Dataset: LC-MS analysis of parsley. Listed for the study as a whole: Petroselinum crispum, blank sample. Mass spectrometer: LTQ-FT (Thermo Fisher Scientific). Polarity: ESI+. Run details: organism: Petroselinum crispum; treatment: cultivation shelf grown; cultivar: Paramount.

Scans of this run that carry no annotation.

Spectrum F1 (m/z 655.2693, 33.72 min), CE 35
205.052 100
188.016 41
397.054 18
414.937 16
379.224 4
248.872 4
276.910 3
212.941 3
231.095 3
432.778 2

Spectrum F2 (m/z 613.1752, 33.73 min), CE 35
595.137 100
577.275 71
559.138 11
475.109 10
541.266 3
205.112 3
493.150 2
457.127 2

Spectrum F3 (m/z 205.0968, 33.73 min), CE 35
188.011 100

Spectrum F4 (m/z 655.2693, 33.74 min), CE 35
205.027 100
188.046 36
397.019 18
415.105 16
379.058 4
276.937 3
248.943 3
231.036 3
432.848 2

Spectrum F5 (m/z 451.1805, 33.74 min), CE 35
288.174 100
167.047 82
229.138 62
433.327 59
432.254 43
415.115 37
247.143 27
289.249 20
246.197 19
405.197 14
168.125 14
404.216 13
397.097 13
205.179 13
441.142 13
216.992 12
235.052 12
287.165 12
145.096 11
225.088 11
412.457 9
332.340 8
417.235 7
442.082 7
278.969 7
329.213 7
379.086 7
230.101 7

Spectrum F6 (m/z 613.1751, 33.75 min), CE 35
595.236 100
577.193 63
559.296 10
475.179 9
493.167 3
457.332 3
541.243 2

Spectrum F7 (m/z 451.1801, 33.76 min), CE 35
167.008 100
229.158 79
288.115 62
432.480 50
289.124 41
433.247 33
415.042 32
287.161 30
205.136 19
405.424 18
168.091 17
247.199 16
270.871 16
416.028 14
301.148 11
230.135 11
397.298 9
441.788 8
329.193 8
319.310 7
391.184 7
235.780 7
252.927 7
366.375 7
225.121 6
406.236 6
407.291 6
290.270 6

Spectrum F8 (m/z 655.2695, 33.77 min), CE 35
205.023 100
188.029 38
397.043 20
415.042 14
206.117 6
379.141 6
248.953 4
231.101 3
433.105 3
450.858 3
415.802 2
398.095 2

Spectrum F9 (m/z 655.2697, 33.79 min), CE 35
205.041 100
188.000 39
414.942 17
397.221 15
379.160 6
277.036 4
432.955 3
450.832 3
248.923 2
275.113 2
231.133 2

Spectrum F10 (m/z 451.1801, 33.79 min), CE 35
166.996 100
229.133 88
288.141 62
433.186 57
432.302 54
289.224 43
415.111 29
442.057 24
168.181 24
405.088 20
412.234 19
287.164 19
407.296 18
396.984 17
247.129 16
242.982 14
271.080 14
401.384 12
230.180 11
246.108 11
421.448 11
301.225 10
414.407 10
347.195 10
217.129 10
366.014 9
406.049 9
434.044 9

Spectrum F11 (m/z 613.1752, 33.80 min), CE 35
595.193 100
577.179 72
596.219 20
578.294 16
475.226 13
559.197 11
560.136 4
493.031 4
205.203 4
474.567 4
583.193 3
457.114 3
476.155 3
390.200 2
458.219 2
541.037 2

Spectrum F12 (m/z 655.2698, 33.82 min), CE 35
205.025 100
188.069 38
397.194 18
414.953 15
379.035 6
277.016 4
231.130 3
248.721 3
432.774 2
213.032 2
351.136 2

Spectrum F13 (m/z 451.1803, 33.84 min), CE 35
167.131 100
288.126 53
229.109 45
433.247 41
289.198 28
432.527 23
168.112 20
247.192 16
318.913 13
246.120 11
415.241 11
441.396 9
406.155 9
187.138 8
396.977 7
405.145 7
287.088 7
230.102 6
234.931 6
293.165 6
248.193 5
301.098 5
217.066 5
226.224 5
242.788 5
439.380 5
362.922 5
225.069 5

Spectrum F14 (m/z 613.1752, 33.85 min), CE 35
595.237 100
577.212 76
559.240 14
475.180 12
594.635 9
457.212 3
541.052 3
493.038 3

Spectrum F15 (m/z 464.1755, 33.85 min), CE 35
320.916 100
338.978 78
162.908 21
320.151 15
144.967 10
338.192 9
303.012 7
446.427 6
288.115 4
356.098 4
158.985 4
252.815 4
428.823 3
333.201 3
270.964 3

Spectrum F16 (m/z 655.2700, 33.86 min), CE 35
205.017 100
188.021 43
415.049 17
397.242 16
379.160 5
276.936 4
433.073 4
230.996 3
249.199 3
636.359 2

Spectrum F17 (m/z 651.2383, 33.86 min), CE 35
205.032 100
188.102 39
633.311 14
615.200 4
489.204 3
531.252 2

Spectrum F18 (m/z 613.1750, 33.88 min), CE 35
595.157 100
577.198 63
475.134 8
559.383 7
457.249 3
541.204 3

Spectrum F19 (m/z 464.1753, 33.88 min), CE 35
320.856 100
339.027 71
162.944 20
338.220 11
319.979 11
145.004 7
302.985 7
446.528 6
356.160 4
428.730 4
288.032 3
266.766 3
253.069 3
159.081 2
176.865 2

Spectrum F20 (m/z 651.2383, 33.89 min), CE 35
204.999 100
188.003 35
633.352 16
632.530 4
615.317 3
561.344 2
531.486 2
489.319 2
483.093 2

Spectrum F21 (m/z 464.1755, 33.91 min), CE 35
320.871 100
338.956 66
338.347 18
162.912 17
320.115 12
144.969 8
302.980 7
356.111 4
270.955 3
446.872 3
288.071 3
159.071 3
253.028 3
428.837 2
446.170 2

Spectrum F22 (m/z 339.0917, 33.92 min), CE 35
321.122 100
291.101 24
260.975 22
162.863 15
303.141 12
177.005 11
159.055 8
295.105 6
205.141 5
302.264 5
293.098 4
285.025 4
144.976 4
236.030 3
156.047 3
309.263 3
207.038 3
271.119 2
321.944 2
310.250 2

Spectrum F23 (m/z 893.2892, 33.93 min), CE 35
465.180 100
576.768 93
873.845 83
780.529 79
829.573 79
414.378 59
602.020 58
479.036 54
313.318 52
566.624 50
445.044 49
875.040 48
778.874 42
507.152 37
460.970 37
411.207 37
486.508 37
621.429 36
540.414 36
432.037 36
698.168 29
737.501 23
505.230 18
629.783 16
849.635 16
733.807 14
728.319 8

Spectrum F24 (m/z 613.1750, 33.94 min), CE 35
595.133 100
577.230 65
559.241 11
475.144 9
457.260 4
541.279 3
493.238 3

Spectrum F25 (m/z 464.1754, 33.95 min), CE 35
320.823 100
338.993 67
162.940 16
144.897 9
338.251 8
303.008 5
356.085 4
270.783 3
319.876 3
158.983 2
266.719 2
428.876 2

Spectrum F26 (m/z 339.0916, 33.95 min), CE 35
321.061 100
261.144 28
320.379 23
302.998 20
291.120 16
162.939 14
295.038 9
176.963 8
159.033 7
273.236 5
205.042 5
207.051 4
145.031 2
284.791 2
279.239 2
231.092 2
307.121 2
319.210 2

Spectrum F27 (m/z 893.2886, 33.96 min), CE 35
880.504 100
849.292 85
782.459 74
875.107 67
595.218 63
717.427 59
690.675 45
687.053 45
640.761 43
820.763 38
799.072 38
789.359 28
707.587 25
504.681 25
638.827 24
626.515 19
704.034 16
781.311 14
461.307 14
603.516 10
772.718 9

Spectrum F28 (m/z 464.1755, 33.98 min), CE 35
320.894 100
339.039 74
162.867 23
338.343 17
320.106 16
144.978 8
303.011 7
446.653 5
356.154 4
266.968 4
288.091 4
270.897 3
284.810 3
158.920 3
252.937 3
302.308 2
428.683 2

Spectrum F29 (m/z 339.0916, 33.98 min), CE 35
321.086 100
261.015 35
291.078 28
302.941 17
163.017 8
176.858 7
311.346 6
295.221 5
159.071 5
145.103 4
273.146 4
329.660 4
127.022 3
293.114 3
280.942 3
253.317 3
236.011 3
264.186 3
132.063 3
205.156 3
231.251 3
213.146 2
285.066 2
310.337 2
322.004 2

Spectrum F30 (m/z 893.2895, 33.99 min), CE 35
874.287 100
419.351 61
875.553 48
835.942 34
592.529 29
764.377 27
796.598 25
881.199 25
725.617 23
865.707 23
541.397 21
568.223 20
716.236 19
371.054 17
268.881 16
630.960 15
504.573 15
410.390 15
507.292 14
785.402 14
641.249 13
423.360 13
863.110 12
279.331 10
800.099 9
570.639 9
698.271 8
746.886 8

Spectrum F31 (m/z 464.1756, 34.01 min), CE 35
321.009 100
338.854 84
162.907 23
320.207 19
144.966 9
302.951 6
356.159 5
446.682 4
288.108 4
270.796 4
159.064 4
252.997 3
284.906 3

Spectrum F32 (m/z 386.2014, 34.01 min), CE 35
295.002 100
368.719 59
258.885 37
236.844 24
294.302 18
114.986 10
206.903 7
367.938 6
257.850 5
367.295 4
132.985 4
162.893 4
342.315 3
240.988 2
254.175 2
150.077 2

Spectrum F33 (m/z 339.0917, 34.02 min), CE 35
321.099 100
261.146 25
291.167 22
303.120 15
162.810 9
295.096 8
177.023 6
159.052 5
285.098 4
319.298 4
311.244 4
253.176 3
252.065 3
309.247 3
145.037 3
310.233 3
273.138 3
281.154 2
292.230 2
305.667 2
306.876 2
226.248 2

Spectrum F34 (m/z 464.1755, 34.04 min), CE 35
321.064 100
338.944 88
320.389 48
163.008 26
338.282 14
144.897 10
303.083 9
356.133 7
270.879 5
266.837 4
159.050 3
253.045 3
446.311 3
288.052 3
284.819 3
428.746 3
302.275 2

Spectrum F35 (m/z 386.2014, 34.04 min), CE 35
295.066 100
258.832 43
236.980 19
114.921 9
257.831 6
367.925 4
240.883 4
367.317 4
150.081 4
133.054 4
162.978 3
342.305 2
277.037 2

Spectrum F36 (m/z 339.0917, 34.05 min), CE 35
321.001 100
261.110 14
291.108 13
303.211 11
176.852 5
295.317 5
273.165 4
322.042 4
163.070 4
293.352 3
158.965 3
255.250 3
307.208 3
310.921 3
251.152 3
274.344 3
309.204 3
319.316 2
235.014 2
236.137 2

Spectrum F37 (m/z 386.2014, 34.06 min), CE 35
294.869 100
368.677 50
258.863 25
237.029 19
258.180 10
114.895 8
206.910 6
162.907 4
132.947 3
367.955 3
241.029 3
277.074 2
150.091 2
367.232 2

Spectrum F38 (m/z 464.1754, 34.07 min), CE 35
338.853 100
321.049 88
320.390 39
162.845 23
302.790 12
145.018 11
356.152 6
158.913 4
271.010 3
288.170 3
252.741 3
446.923 3
446.249 3
266.842 3
284.818 3
429.027 2

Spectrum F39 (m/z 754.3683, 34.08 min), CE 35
736.397 100
550.364 69
664.196 60
572.115 40
622.353 32
403.171 32
702.001 31
406.684 25
592.352 24
371.038 23
600.016 22
651.706 22
577.913 21
700.171 20
737.637 20
542.705 16
415.019 15
422.289 15
618.660 14
539.496 13
625.370 13
518.008 9

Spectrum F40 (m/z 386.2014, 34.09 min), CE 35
295.027 100
368.708 67
258.852 43
236.942 30
114.920 12
206.765 11
258.123 8
367.666 7
162.964 6
241.036 4
254.026 3
133.116 3
342.226 3
277.009 3
145.056 3
150.044 2

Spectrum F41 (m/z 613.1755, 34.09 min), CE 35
595.289 100
577.327 66
559.293 10
594.506 9
475.089 7
457.241 5
541.185 4
450.700 2
427.993 2
603.388 2
493.029 2

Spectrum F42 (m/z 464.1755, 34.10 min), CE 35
320.941 100
338.836 100
320.300 37
162.873 25
144.980 10
302.951 10
356.217 6
270.807 5
266.771 4
159.056 3
288.143 3
446.242 3
252.873 3
446.919 2
429.141 2
284.928 2

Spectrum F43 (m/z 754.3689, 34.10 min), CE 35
697.124 100
509.618 45
496.767 28
469.191 26
475.252 25
622.325 23
324.829 19
590.481 18
736.376 14
564.401 13
710.544 12
627.308 11
735.580 9

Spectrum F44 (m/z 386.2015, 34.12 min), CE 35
294.906 100
368.836 52
258.803 34
236.972 22
294.253 12
367.916 11
114.980 9
206.797 8
257.958 5
236.209 5
162.958 3
132.949 3
241.085 2

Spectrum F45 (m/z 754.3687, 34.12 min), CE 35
736.251 100
430.210 66
563.191 59
323.191 38
514.159 33
697.386 29
572.172 28
489.591 27
648.898 25
524.341 24
590.786 23
402.146 22
717.839 22
664.374 18
665.135 15

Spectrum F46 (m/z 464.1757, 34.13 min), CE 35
320.912 100
339.024 68
162.839 21
338.325 19
320.114 17
144.983 8
303.074 6
446.414 4
356.173 4
428.734 4
270.784 3
284.790 3
158.953 3
252.982 3
176.892 3
288.050 2
267.026 2

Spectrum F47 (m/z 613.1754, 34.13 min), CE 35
595.191 100
577.164 57
475.151 12
559.331 10
428.252 5
457.273 4
389.022 4
492.940 3
433.336 3
541.221 3
432.351 3
429.030 2

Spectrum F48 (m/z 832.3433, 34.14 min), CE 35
731.200 100
816.633 72
648.462 57
715.946 30
768.599 27
451.191 27
818.664 26
670.453 23
570.544 20
711.770 20
363.436 19
303.288 19
774.411 19
601.166 18
660.561 17
798.304 17
658.296 16
801.101 16
627.584 15
743.398 14
720.249 14
706.271 14
571.805 13
751.760 11
529.432 11
787.676 11
653.679 10
813.738 10

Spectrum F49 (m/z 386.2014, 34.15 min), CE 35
294.985 100
368.737 54
258.858 38
237.040 22
294.155 11
114.970 10
367.820 9
257.969 7
206.853 7
162.910 4
132.973 3
149.989 3
241.130 3
277.041 3
254.089 2

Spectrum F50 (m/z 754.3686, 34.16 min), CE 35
494.010 100
682.073 77
577.741 72
504.373 67
592.328 65
710.404 63
692.113 62
316.215 52
623.692 36
633.498 34
319.387 30
543.367 30
492.282 29
488.444 25
447.274 24
620.728 20
475.249 19
524.937 15
615.118 14
736.550 12
735.763 10

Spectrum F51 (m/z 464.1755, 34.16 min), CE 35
321.012 100
338.848 99
320.211 26
162.943 23
302.883 10
145.043 9
356.147 5
270.737 5
288.148 5
446.818 4
158.922 3
252.959 3
428.991 2
284.939 2
